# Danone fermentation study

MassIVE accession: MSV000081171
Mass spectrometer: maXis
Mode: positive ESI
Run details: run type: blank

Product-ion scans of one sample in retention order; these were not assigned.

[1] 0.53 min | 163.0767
BEGIN PEAKS
163.0745, 999
105.0347, 511
106.0371, 65
96.0874, 58
134.0408, 58
135.9723, 50
117.0706, 48
136.1106, 45
END PEAKS

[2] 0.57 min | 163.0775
BEGIN PEAKS
163.0764, 999
105.0308, 252
139.0249, 147
159.9698, 105
100.9529, 61
139.9836, 44
END PEAKS

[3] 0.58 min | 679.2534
BEGIN PEAKS
365.1365, 999
337.1045, 323
366.1414, 150
338.1097, 108
167.2066, 21
617.1493, 20
647.5350, 20
214.2480, 20
606.9417, 19
605.7398, 18
365.0648, 18
550.0922, 17
604.9753, 17
149.0641, 16
END PEAKS

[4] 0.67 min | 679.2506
BEGIN PEAKS
365.1355, 999
337.1026, 392
366.1337, 140
338.1078, 98
105.0339, 42
366.0369, 28
453.0033, 27
269.0681, 26
339.1046, 24
541.8770, 24
566.9119, 24
282.9024, 23
654.9086, 22
456.9563, 21
END PEAKS

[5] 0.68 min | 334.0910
BEGIN PEAKS
149.0591, 999
150.0622, 138
105.0343, 64
219.0690, 49
334.0960, 49
312.8257, 37
149.0235, 35
100.9824, 33
155.0271, 31
267.0566, 31
95.0502, 28
328.9006, 28
233.0843, 25
106.0368, 24
END PEAKS

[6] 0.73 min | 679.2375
BEGIN PEAKS
365.1373, 999
337.1057, 579
366.1459, 108
338.1087, 90
365.0104, 40
194.9856, 37
367.1476, 36
365.0784, 33
512.0121, 32
504.9917, 28
481.5135, 27
297.9430, 24
486.2880, 23
484.7464, 22
END PEAKS

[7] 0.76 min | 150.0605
BEGIN PEAKS
150.0633, 999
105.0344, 831
106.0376, 269
77.0407, 203
95.0358, 154
128.0239, 133
132.0043, 108
84.9594, 101
105.0110, 91
99.0012, 87
139.9906, 84
136.9928, 80
122.0164, 73
END PEAKS

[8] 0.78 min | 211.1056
BEGIN PEAKS
149.0590, 999
105.0339, 233
150.0645, 200
206.1663, 50
111.0788, 42
133.1040, 42
186.9972, 39
123.1212, 37
100.9701, 36
106.0397, 33
145.0969, 33
177.0920, 33
196.1263, 33
201.0409, 33
END PEAKS

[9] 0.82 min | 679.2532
BEGIN PEAKS
365.1355, 999
337.1042, 362
366.1432, 188
338.1075, 90
365.0658, 28
243.0983, 23
635.0005, 21
658.4954, 21
388.9095, 20
405.3500, 20
453.5316, 20
504.9458, 20
525.4009, 20
633.0947, 20
END PEAKS

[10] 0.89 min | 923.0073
BEGIN PEAKS
923.0119, 999
789.9916, 478
677.9782, 317
565.9636, 155
321.9301, 83
790.9965, 81
341.9334, 78
250.9132, 71
453.9493, 69
678.9659, 57
247.9331, 57
319.9360, 54
433.9433, 50
299.9260, 43
END PEAKS

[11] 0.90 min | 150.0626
BEGIN PEAKS
105.0336, 999
150.0628, 544
107.0867, 128
109.9490, 105
146.0316, 95
END PEAKS

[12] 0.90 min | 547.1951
BEGIN PEAKS
337.1042, 999
338.1083, 393
233.0819, 156
267.0546, 52
338.0108, 47
468.8176, 47
233.9464, 43
313.1000, 42
219.2096, 36
339.1187, 34
435.1798, 34
534.4993, 34
133.9675, 33
461.9998, 33
END PEAKS

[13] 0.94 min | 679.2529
BEGIN PEAKS
365.1370, 999
337.1053, 665
366.1311, 112
338.1106, 78
481.1052, 53
546.4874, 47
472.0457, 43
559.8879, 43
393.9816, 42
396.3122, 42
309.9261, 41
366.9585, 39
584.9495, 38
506.7128, 37
END PEAKS

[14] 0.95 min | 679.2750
BEGIN PEAKS
365.1354, 999
337.1066, 703
366.1396, 238
338.1063, 102
367.1450, 67
617.0164, 46
364.9882, 44
535.8451, 43
473.1616, 40
105.0353, 39
178.9999, 39
319.2535, 39
564.7548, 38
608.0509, 38
END PEAKS

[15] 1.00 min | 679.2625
BEGIN PEAKS
365.1351, 999
337.1052, 516
366.1407, 193
338.1039, 48
285.0694, 34
367.1575, 29
571.1135, 26
136.0820, 24
637.5411, 22
309.1763, 21
364.7585, 21
348.6642, 20
470.9767, 20
384.9461, 19
END PEAKS

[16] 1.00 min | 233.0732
BEGIN PEAKS
105.0359, 999
209.0621, 655
218.0708, 453
210.0660, 268
136.9378, 243
168.2057, 243
206.9364, 243
209.9471, 235
215.0180, 210
197.0084, 201
225.0512, 193
105.0190, 185
181.1268, 176
211.0436, 176
END PEAKS

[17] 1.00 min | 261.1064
BEGIN PEAKS
261.1093, 999
250.9717, 101
189.0029, 76
207.0955, 74
236.8844, 61
225.0063, 53
95.0487, 48
147.9456, 46
219.0681, 46
190.9358, 44
220.9544, 44
205.1981, 42
258.9182, 42
239.8935, 40
END PEAKS

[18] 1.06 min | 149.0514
BEGIN PEAKS
105.0343, 999
95.0520, 125
106.0413, 84
88.0172, 82
130.0056, 64
118.9800, 56
126.0257, 51
END PEAKS

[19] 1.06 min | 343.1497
BEGIN PEAKS
163.0742, 999
105.0332, 290
164.0806, 124
212.9885, 31
107.0842, 30
99.1146, 26
335.1913, 25
341.1127, 25
163.0279, 23
285.0618, 23
265.0645, 21
165.0775, 19
123.0390, 18
158.9273, 18
END PEAKS

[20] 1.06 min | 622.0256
BEGIN PEAKS
622.0294, 999
233.0931, 177
337.1049, 158
339.1077, 150
191.9595, 104
392.8459, 96
528.4886, 93
566.6570, 90
289.9420, 85
416.0723, 82
483.8432, 82
349.9633, 76
455.3821, 74
382.9500, 68
END PEAKS

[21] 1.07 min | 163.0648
BEGIN PEAKS
105.0337, 999
106.0378, 155
83.0497, 84
132.0434, 84
116.0006, 79
141.9563, 66
160.0769, 51
117.0559, 48
90.9427, 41
END PEAKS

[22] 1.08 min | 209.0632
BEGIN PEAKS
149.0605, 999
105.0310, 193
193.9877, 114
106.0391, 95
107.0373, 85
162.0081, 85
144.9543, 82
164.0780, 78
84.9600, 72
188.9164, 62
186.9266, 55
183.0283, 52
END PEAKS

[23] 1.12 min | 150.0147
BEGIN PEAKS
105.0334, 999
150.0132, 332
106.0311, 172
122.0160, 154
84.9561, 100
89.0594, 94
132.0135, 72
95.0487, 48
END PEAKS

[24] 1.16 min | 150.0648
BEGIN PEAKS
105.0340, 999
106.0386, 438
77.0395, 124
84.9580, 115
95.0482, 110
122.0192, 102
124.9445, 93
132.0022, 93
END PEAKS

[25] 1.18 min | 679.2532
BEGIN PEAKS
365.1356, 999
337.1054, 884
366.1404, 231
338.1055, 97
404.9258, 65
178.9986, 50
174.9926, 47
337.7105, 47
637.5381, 47
365.0144, 38
243.0900, 36
260.8886, 36
489.2052, 36
281.1096, 35
END PEAKS

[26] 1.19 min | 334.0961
BEGIN PEAKS
149.0598, 999
105.0325, 108
150.0630, 96
215.0257, 46
151.0681, 43
155.0632, 41
334.0968, 40
259.3128, 30
133.0866, 25
294.9007, 25
95.0512, 24
221.1023, 24
322.8472, 24
121.0974, 23
END PEAKS

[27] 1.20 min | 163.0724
BEGIN PEAKS
163.0746, 999
105.0347, 989
115.9648, 94
118.9998, 94
122.0640, 94
74.9312, 57
106.0356, 57
END PEAKS

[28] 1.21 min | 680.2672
BEGIN PEAKS
365.1364, 999
337.1040, 507
366.1374, 211
365.0839, 120
338.1017, 90
367.1405, 80
105.0338, 61
432.0965, 38
622.7300, 37
471.9317, 35
432.9011, 32
435.0844, 32
422.7868, 30
338.8752, 28
END PEAKS

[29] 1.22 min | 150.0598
BEGIN PEAKS
150.0633, 999
105.0336, 939
132.0016, 205
122.0242, 85
93.0368, 70
106.0311, 55
80.9927, 52
105.0126, 50
END PEAKS

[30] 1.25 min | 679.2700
BEGIN PEAKS
365.1361, 999
337.1057, 521
366.1375, 384
338.1012, 83
105.0348, 67
365.0938, 56
538.5679, 33
511.2768, 32
339.1025, 31
364.9492, 31
606.8912, 31
333.8579, 29
561.8269, 29
672.8506, 29
END PEAKS

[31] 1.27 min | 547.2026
BEGIN PEAKS
337.1052, 999
338.1079, 355
233.0782, 206
408.4391, 70
527.0565, 67
501.0576, 66
266.8991, 62
339.1109, 59
455.8884, 50
513.3145, 50
166.9824, 49
234.0345, 47
133.9686, 44
334.1017, 43
END PEAKS

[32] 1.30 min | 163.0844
BEGIN PEAKS
105.0346, 999
157.9893, 262
120.9684, 214
139.9875, 167
95.0499, 161
135.0855, 143
117.9793, 131
136.9464, 113
80.9456, 95
106.0261, 95
END PEAKS

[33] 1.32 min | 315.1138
BEGIN PEAKS
149.0590, 999
150.0630, 124
105.0348, 109
END PEAKS

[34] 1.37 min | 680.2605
BEGIN PEAKS
365.1364, 999
337.1031, 478
366.1379, 270
593.0939, 55
602.8539, 53
443.0949, 44
339.1076, 43
338.1013, 41
105.0316, 38
480.2947, 38
365.1889, 36
133.9746, 34
585.9788, 34
465.9223, 33
END PEAKS

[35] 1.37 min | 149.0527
BEGIN PEAKS
105.0328, 999
132.0001, 173
106.0352, 132
130.9994, 46
END PEAKS

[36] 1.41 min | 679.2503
BEGIN PEAKS
365.1348, 999
337.1033, 713
366.1417, 165
338.1078, 82
180.8342, 66
517.9311, 55
300.2286, 53
185.0518, 51
204.1294, 50
493.3599, 46
146.9973, 43
494.8055, 42
601.4500, 41
587.3717, 39
END PEAKS

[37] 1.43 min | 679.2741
BEGIN PEAKS
365.1375, 999
337.1031, 601
366.1411, 261
338.1055, 82
156.1143, 41
339.1162, 41
572.7382, 36
644.7485, 32
470.8034, 31
546.8322, 31
583.2987, 30
519.4821, 28
269.0709, 27
380.7763, 27
END PEAKS

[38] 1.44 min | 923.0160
BEGIN PEAKS
923.0099, 999
789.9924, 587
677.9758, 366
565.9634, 182
247.9324, 162
453.9505, 111
321.9286, 108
657.9688, 92
319.9324, 85
433.9387, 81
229.9216, 72
250.9118, 72
678.9700, 69
341.9351, 52
END PEAKS

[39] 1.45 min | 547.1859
BEGIN PEAKS
337.1027, 999
338.1071, 259
233.0792, 104
133.9726, 63
163.0748, 58
339.1141, 58
99.0780, 53
338.0310, 43
242.9957, 40
343.9600, 40
523.8563, 40
119.0845, 36
366.2499, 35
149.0590, 34
END PEAKS

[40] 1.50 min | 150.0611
BEGIN PEAKS
105.0333, 999
150.0644, 585
122.0182, 94
106.0377, 85
132.0042, 74
106.0085, 55
77.0369, 53
86.0308, 49
END PEAKS

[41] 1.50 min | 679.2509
BEGIN PEAKS
365.1334, 999
337.1056, 413
366.1389, 135
338.1099, 60
367.1475, 45
561.8801, 45
175.1695, 37
603.0197, 32
401.4576, 31
149.0627, 30
365.0648, 27
218.9505, 25
365.4367, 25
442.7432, 25
END PEAKS

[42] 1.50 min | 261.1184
BEGIN PEAKS
234.9527, 999
236.9406, 799
245.1719, 725
196.1420, 550
223.0312, 550
END PEAKS

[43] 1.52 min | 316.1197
BEGIN PEAKS
149.0596, 999
105.0322, 135
150.0630, 102
106.0343, 18
124.9533, 13
219.1501, 11
271.0585, 11
END PEAKS

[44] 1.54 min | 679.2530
BEGIN PEAKS
365.1369, 999
337.1039, 415
366.1440, 223
338.1035, 79
531.9162, 43
337.0500, 36
296.2090, 27
191.0237, 26
367.1411, 24
149.0580, 23
288.0735, 23
469.0005, 22
364.8120, 21
637.3476, 21
END PEAKS

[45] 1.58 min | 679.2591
BEGIN PEAKS
365.1370, 999
337.1045, 535
366.1404, 175
338.1035, 120
367.1388, 48
269.0467, 34
419.0026, 28
525.1885, 28
627.4545, 27
262.7973, 26
365.0682, 26
586.7408, 26
614.9864, 25
243.0907, 24
END PEAKS

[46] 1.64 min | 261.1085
BEGIN PEAKS
261.1107, 999
214.9328, 121
258.8323, 79
185.9739, 59
154.9419, 57
118.9198, 45
END PEAKS

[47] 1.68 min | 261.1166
BEGIN PEAKS
169.0317, 999
196.0381, 999
208.1416, 793
204.9728, 734
253.0564, 734
236.9785, 617
224.0566, 529
205.0347, 500
259.0185, 470
END PEAKS

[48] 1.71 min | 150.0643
BEGIN PEAKS
105.0317, 999
150.0630, 670
77.0392, 132
132.0869, 132
89.0615, 120
131.9321, 112
146.9917, 92
95.0464, 88
146.0258, 84
END PEAKS

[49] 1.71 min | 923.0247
BEGIN PEAKS
789.9872, 999
677.9747, 677
565.9641, 432
247.9337, 374
321.9299, 291
678.9732, 186
790.9955, 180
453.9467, 167
319.9342, 162
341.9378, 144
433.9416, 124
545.9559, 124
431.9438, 98
250.9121, 95
END PEAKS

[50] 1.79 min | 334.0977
BEGIN PEAKS
149.0591, 999
150.0633, 259
334.0958, 81
105.0346, 34
233.0807, 34
92.9278, 31
197.0141, 26
198.0127, 25
304.1520, 25
262.9968, 22
85.1069, 21
216.0323, 21
232.8679, 19
258.9096, 19
END PEAKS

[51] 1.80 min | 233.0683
BEGIN PEAKS
215.0230, 999
105.0365, 838
163.0767, 356
210.1096, 321
211.0273, 321
160.9868, 241
192.9398, 241
190.1146, 218
199.0401, 218
154.9373, 207
214.9907, 184
END PEAKS

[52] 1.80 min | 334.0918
BEGIN PEAKS
149.0601, 999
150.0633, 195
105.0325, 67
197.0113, 34
300.0280, 33
150.0260, 25
285.1008, 24
180.9969, 22
319.0638, 20
233.0737, 18
252.9144, 18
281.8924, 18
315.1242, 18
279.9012, 17
END PEAKS

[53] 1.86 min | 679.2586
BEGIN PEAKS
365.1357, 999
337.1041, 704
338.1076, 184
366.1371, 164
367.1451, 43
181.1772, 34
365.0759, 33
633.3135, 31
365.2436, 30
373.9073, 29
407.3647, 29
532.4947, 28
638.1614, 28
105.0298, 27
END PEAKS

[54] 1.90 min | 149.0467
BEGIN PEAKS
105.0339, 999
106.0339, 126
134.0451, 89
105.0098, 86
88.0128, 80
126.9708, 74
98.9927, 68
132.0004, 68
END PEAKS

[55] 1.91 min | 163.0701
BEGIN PEAKS
163.0735, 999
105.0332, 386
117.0587, 94
106.0401, 72
END PEAKS

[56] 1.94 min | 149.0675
BEGIN PEAKS
105.0330, 999
91.0546, 65
130.0073, 53
95.0449, 51
132.0027, 51
84.9632, 46
END PEAKS

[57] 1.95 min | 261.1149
BEGIN PEAKS
232.9822, 999
163.1444, 743
105.0343, 615
157.8878, 563
245.1985, 563
183.1378, 512
225.0231, 512
105.0982, 487
175.9213, 487
END PEAKS

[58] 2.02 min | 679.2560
BEGIN PEAKS
365.1356, 999
337.1048, 577
366.1383, 400
338.1062, 179
149.0638, 46
163.0739, 38
195.0100, 36
508.0140, 34
478.1152, 31
338.8845, 30
334.9383, 29
476.8456, 28
556.0026, 28
215.0259, 27
END PEAKS

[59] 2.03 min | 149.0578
BEGIN PEAKS
149.0597, 999
105.0325, 189
106.0377, 22
138.0289, 14
117.0365, 13
128.0378, 12
130.0302, 9
95.0415, 9
105.0074, 8
107.0874, 8
84.9582, 8
147.0789, 7
89.0585, 6
104.0066, 6
END PEAKS

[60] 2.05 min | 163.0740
BEGIN PEAKS
163.0740, 999
105.0326, 493
161.0569, 99
131.0329, 67
91.0565, 59
113.9623, 42
END PEAKS
